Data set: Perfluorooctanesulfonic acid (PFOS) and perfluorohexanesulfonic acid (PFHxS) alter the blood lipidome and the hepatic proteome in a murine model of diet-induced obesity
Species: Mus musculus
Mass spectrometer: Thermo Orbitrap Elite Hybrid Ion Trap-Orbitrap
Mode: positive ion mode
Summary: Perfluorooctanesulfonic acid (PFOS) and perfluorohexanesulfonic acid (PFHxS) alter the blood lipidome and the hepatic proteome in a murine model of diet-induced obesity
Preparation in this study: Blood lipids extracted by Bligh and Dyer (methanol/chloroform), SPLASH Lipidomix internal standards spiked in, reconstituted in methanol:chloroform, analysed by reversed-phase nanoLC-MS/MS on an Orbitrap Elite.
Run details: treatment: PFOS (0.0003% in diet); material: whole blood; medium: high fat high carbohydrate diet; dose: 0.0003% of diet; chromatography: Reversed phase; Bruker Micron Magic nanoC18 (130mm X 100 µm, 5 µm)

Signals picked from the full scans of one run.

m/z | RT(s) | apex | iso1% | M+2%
631.353 | 1411 | 3.5e4 | - | -
479.278 | 1415 | 1.2e5 | 47 | -
501.260 | 1415 | 1.1e5 | 47 | -
487.791 | 1415 | 8.9e4 | 46 | -
785.413 | 1415 | 6.6e4 | 40 | 8
740.463 | 1420 | 3.7e4 | 37 | -
501.291 | 1433 | 2.0e5 | 48 | -
509.804 | 1433 | 1.5e5 | 49 | -
520.795 | 1433 | 1.1e5 | 45 | -
518.318 | 1433 | 7.2e4 | 49 | -
523.273 | 1438 | 1.8e5 | 47 | -
426.215 | 1438 | 1.4e5 | 41 | -
512.282 | 1438 | 1.0e5 | 52 | -
412.747 | 1438 | 9.2e4 | 38 | -
404.233 | 1438 | 8.1e4 | 41 | -
415.224 | 1438 | 7.7e4 | 37 | -
423.738 | 1438 | 6.1e4 | 40 | -
824.485 | 1438 | 5.4e4 | 38 | 8
421.260 | 1438 | 3.5e4 | 36 | -
523.304 | 1456 | 3.0e5 | 54 | -
531.818 | 1456 | 2.6e5 | 54 | -
545.286 | 1456 | 2.6e5 | 52 | -
542.808 | 1456 | 2.0e5 | 49 | -
534.295 | 1456 | 1.8e5 | 52 | -
540.331 | 1456 | 1.5e5 | 52 | -
542.278 | 1456 | 4.8e4 | 46 | -
448.228 | 1460 | 1.2e5 | 38 | -
434.760 | 1460 | 9.5e4 | 38 | -
426.246 | 1460 | 7.1e4 | 37 | -
437.237 | 1460 | 7.0e4 | 29 | -
445.750 | 1460 | 6.6e4 | 41 | -
443.273 | 1460 | 4.2e4 | 44 | -
545.317 | 1474 | 5.0e5 | 56 | -
553.831 | 1474 | 3.9e5 | 56 | -
567.300 | 1474 | 3.8e5 | 51 | -
564.822 | 1474 | 3.4e5 | 57 | -
556.308 | 1474 | 2.8e5 | 53 | -
562.344 | 1474 | 2.4e5 | 54 | -
564.291 | 1474 | 6.3e4 | 41 | -
456.773 | 1482 | 6.6e4 | 40 | -
470.241 | 1482 | 5.6e4 | 45 | -
467.764 | 1482 | 5.0e4 | 38 | -
448.259 | 1482 | 5.0e4 | 45 | -
459.250 | 1482 | 3.4e4 | 40 | -
567.331 | 1491 | 5.3e5 | 57 | -
575.844 | 1491 | 4.0e5 | 58 | -
578.322 | 1491 | 2.8e5 | 55 | -
589.313 | 1491 | 2.7e5 | 55 | -
586.835 | 1491 | 2.6e5 | 57 | -
584.357 | 1491 | 1.8e5 | 59 | -
586.304 | 1491 | 5.8e4 | 47 | -
589.344 | 1505 | 7.0e5 | 59 | -
597.857 | 1505 | 5.1e5 | 60 | -
608.848 | 1505 | 3.8e5 | 60 | -
600.335 | 1505 | 3.6e5 | 58 | -
611.326 | 1505 | 3.4e5 | 58 | -
606.370 | 1505 | 2.6e5 | 59 | -
608.317 | 1505 | 6.3e4 | 50 | -
630.861 | 1519 | 3.6e5 | 61 | -
633.339 | 1519 | 2.7e5 | 63 | -
628.383 | 1519 | 2.4e5 | 64 | -
630.330 | 1519 | 4.6e4 | 53 | -
611.357 | 1524 | 7.0e5 | 60 | -
619.870 | 1524 | 4.9e5 | 62 | -
622.348 | 1524 | 3.2e5 | 59 | -
633.370 | 1537 | 6.8e5 | 63 | -
641.883 | 1537 | 4.5e5 | 65 | -
644.361 | 1537 | 2.7e5 | 62 | -
652.874 | 1537 | 2.6e5 | 64 | -
650.396 | 1537 | 2.0e5 | 66 | -
655.352 | 1537 | 1.8e5 | 58 | -
652.343 | 1537 | 3.7e4 | 55 | -
655.383 | 1551 | 5.2e5 | 66 | -
663.896 | 1551 | 3.8e5 | 65 | -
674.887 | 1551 | 2.2e5 | 65 | -
672.409 | 1551 | 1.9e5 | 68 | -
666.374 | 1551 | 1.8e5 | 67 | -
677.365 | 1551 | 1.1e5 | 63 | -
437.258 | 1551 | 3.5e4 | 61 | -
677.396 | 1564 | 3.6e5 | 68 | -
685.909 | 1564 | 2.5e5 | 70 | -
696.900 | 1564 | 1.5e5 | 67 | -
694.422 | 1564 | 1.2e5 | 70 | -
688.387 | 1564 | 1.2e5 | 68 | -
699.378 | 1564 | 7.5e4 | 65 | -
451.933 | 1564 | 6.0e4 | 60 | -
473.915 | 1564 | 3.5e4 | 62 | -
699.408 | 1578 | 2.0e5 | 69 | -
707.922 | 1578 | 1.5e5 | 67 | -
718.913 | 1578 | 8.1e4 | 61 | -
716.435 | 1578 | 7.9e4 | 63 | -
466.608 | 1578 | 6.2e4 | 73 | -
710.399 | 1578 | 6.1e4 | 64 | -
472.284 | 1578 | 4.1e4 | 60 | -
721.390 | 1578 | 3.4e4 | 65 | -
721.422 | 1592 | 1.2e5 | 73 | -
729.935 | 1592 | 8.7e4 | 71 | -
481.284 | 1592 | 6.9e4 | 67 | -
740.926 | 1592 | 4.6e4 | 72 | -
738.448 | 1592 | 4.3e4 | 73 | -
486.959 | 1592 | 3.7e4 | 68 | -
732.413 | 1592 | 3.4e4 | 75 | -
743.434 | 1604 | 6.4e4 | 72 | -
751.948 | 1604 | 4.6e4 | 78 | -
495.959 | 1604 | 4.6e4 | 88 | -
510.635 | 1619 | 3.8e4 | 76 | -
356.070 | 1966 | 1.3e5 | 5 | -
559.131 | 1966 | 6.0e4 | 38 | 23
467.102 | 2012 | 6.4e4 | - | -
393.298 | 2017 | 9.1e4 | 18 | -
415.051 | 2033 | 4.9e4 | 17 | 11
377.263 | 2040 | 1.7e5 | - | -
359.028 | 2048 | 1.1e5 | - | -
427.186 | 2060 | 2.2e5 | 17 | -
405.204 | 2060 | 1.0e5 | 15 | -
399.245 | 2065 | 8.5e4 | - | -
487.093 | 2068 | 5.6e4 | 26 | 15
399.245 | 2074 | 9.2e4 | - | -
415.051 | 2083 | 3.6e4 | - | -
425.157 | 2124 | 3.4e4 | 16 | -
427.193 | 2126 | 8.4e4 | 17 | -
399.245 | 2133 | 1.9e5 | - | -
409.163 | 2133 | 1.1e5 | 19 | -
506.360 | 2136 | 1.4e5 | 19 | 3
647.359 | 2153 | 3.4e4 | 28 | -
376.259 | 2162 | 5.8e6 | 24 | 3
398.241 | 2162 | 2.5e6 | 24 | 3
393.286 | 2162 | 6.5e4 | 12 | -
773.491 | 2162 | 3.3e4 | - | -
616.176 | 2170 | 2.1e5 | 32 | 5
559.131 | 2176 | 3.7e5 | 48 | 27
524.371 | 2179 | 2.5e5 | 24 | 3
513.231 | 2189 | 7.5e4 | - | -
409.176 | 2197 | 1.4e6 | 21 | 2
387.194 | 2197 | 1.2e6 | 22 | 2
453.173 | 2206 | 7.0e4 | - | -
415.211 | 2206 | 4.6e4 | 20 | -
437.193 | 2208 | 1.7e5 | 22 | -
413.074 | 2211 | 9.4e4 | 15 | 11
539.210 | 2228 | 6.9e5 | 26 | 3
534.254 | 2228 | 1.1e5 | 18 | -
517.228 | 2228 | 6.3e4 | 19 | -
486.113 | 2233 | 5.2e5 | - | -
487.110 | 2233 | 3.4e5 | 20 | -
415.037 | 2233 | 3.2e5 | - | -
359.239 | 2233 | 6.4e4 | 12 | -
599.266 | 2233 | 3.8e4 | 25 | -
485.113 | 2243 | 1.2e6 | - | -
625.246 | 2259 | 9.5e4 | 23 | -
760.584 | 2271 | 3.9e4 | - | -
352.340 | 2279 | 6.1e4 | 13 | -
487.092 | 2311 | 8.8e4 | 23 | 14
469.081 | 2324 | 6.6e4 | - | -
489.055 | 2330 | 1.2e5 | 34 | 19
577.133 | 2353 | 6.3e4 | 25 | -
411.094 | 2371 | 1.4e6 | 37 | 22
400.985 | 2371 | 1.4e5 | 25 | 17
475.003 | 2382 | 7.1e4 | - | -
352.340 | 2402 | 7.6e4 | - | -
561.110 | 2427 | 4.2e4 | 38 | 22
633.149 | 2465 | 1.2e5 | 43 | 24
359.063 | 2467 | 5.5e4 | 5 | -
446.121 | 2470 | 9.8e4 | - | -
486.113 | 2470 | 7.5e4 | - | -
447.117 | 2470 | 5.6e4 | - | -
358.067 | 2497 | 3.1e5 | - | -
373.098 | 2497 | 2.2e5 | - | -
352.340 | 2497 | 1.9e5 | 13 | 1
815.213 | 2497 | 5.0e4 | 72 | 55
593.156 | 2497 | 3.6e4 | - | -
637.304 | 2504 | 4.0e4 | 32 | 6
475.003 | 2509 | 6.5e4 | - | -
559.131 | 2557 | 3.6e5 | 49 | 26
519.138 | 2557 | 5.1e4 | - | -
1038.270 | 2573 | 8.0e4 | 85 | 54
1037.269 | 2573 | 7.6e4 | - | -
1111.287 | 2573 | 4.6e4 | 103 | 97
633.149 | 2587 | 3.4e5 | 56 | 36
593.156 | 2590 | 4.0e4 | 42 | 26
352.340 | 2624 | 1.2e5 | - | -
707.168 | 2650 | 3.0e5 | 63 | 42
667.175 | 2653 | 1.0e5 | 53 | 33
702.212 | 2653 | 5.1e4 | 52 | 31
634.150 | 2675 | 1.7e5 | 57 | -
963.250 | 2830 | 2.3e6 | 95 | 87
667.176 | 2830 | 1.8e6 | 64 | 44
889.231 | 2830 | 1.6e6 | 82 | 71
707.168 | 2830 | 1.4e6 | 60 | 41
684.202 | 2830 | 1.4e6 | 63 | 39
651.144 | 2830 | 1.3e6 | 61 | 38
1003.241 | 2830 | 3.7e5 | 88 | 77
702.212 | 2830 | 3.3e5 | 57 | 36
689.157 | 2830 | 2.5e5 | 56 | 35
1111.286 | 2830 | 2.1e5 | 107 | 105
741.193 | 2830 | 1.8e5 | 62 | -
947.218 | 2830 | 1.8e5 | 80 | 66
1038.268 | 2830 | 1.8e5 | 89 | 49
998.286 | 2830 | 1.8e5 | 87 | 72
815.212 | 2830 | 1.7e5 | 73 | 57
1037.267 | 2830 | 1.7e5 | - | -
